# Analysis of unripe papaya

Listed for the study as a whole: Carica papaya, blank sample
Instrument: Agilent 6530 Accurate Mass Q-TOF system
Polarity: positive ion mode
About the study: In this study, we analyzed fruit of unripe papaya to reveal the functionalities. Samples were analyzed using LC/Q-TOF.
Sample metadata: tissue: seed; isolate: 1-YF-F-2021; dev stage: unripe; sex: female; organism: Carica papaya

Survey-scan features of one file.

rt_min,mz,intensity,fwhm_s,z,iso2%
30.99,107.070,1.8e3,16,-,-
31.01,264.250,2.3e3,7,-,-
31.01,270.169,1.3e3,5,-,-
31.02,477.297,1.5e3,2,-,-
31.02,427.310,1.2e3,6,-,-
31.04,193.151,1.2e3,7,-,-
31.05,427.318,1.3e3,3,-,-
31.09,172.095,1.5e3,2,-,-
31.11,155.069,1.6e3,5,-,-
31.11,59.057,1.2e3,1,-,-
31.12,457.275,2.7e3,6,1,-
31.12,455.322,1.3e3,2,-,-
31.13,493.346,3.1e3,6,-,-
31.13,317.194,1.8e3,8,-,-
31.14,333.330,3.2e3,3,-,-
31.14,466.334,2.9e3,6,-,-
31.14,473.249,1.4e3,6,-,-
31.14,453.483,1.7e3,2,-,-
31.14,455.327,1.3e3,2,-,-
31.15,89.060,1.2e3,10,-,-
31.16,235.166,2.7e3,3,1,-
31.16,257.188,1.3e3,2,-,-
31.18,235.168,3.0e3,6,1,-
31.18,130.049,1.2e3,15,-,-
31.19,247.224,1.9e3,6,-,-
31.19,279.159,1.3e3,2,-,-
31.20,249.185,2.5e3,6,-,-
31.21,277.213,1.2e3,4,-,-
31.24,228.194,2.3e3,78,-,-
31.26,127.023,1.5e3,18,-,-
31.26,427.313,1.4e3,6,2,-
31.29,270.172,1.3e3,2,-,-
31.33,130.050,1.2e3,15,-,-
31.35,396.328,1.2e3,4,-,-
31.35,130.158,1.2e3,5,-,-
31.36,279.157,1.2e3,11,-,-
31.36,59.054,1.3e3,12,-,-
31.38,405.299,1.4e3,26,-,-
31.40,270.171,1.6e3,6,-,-
31.41,228.196,2.2e3,8,-,-
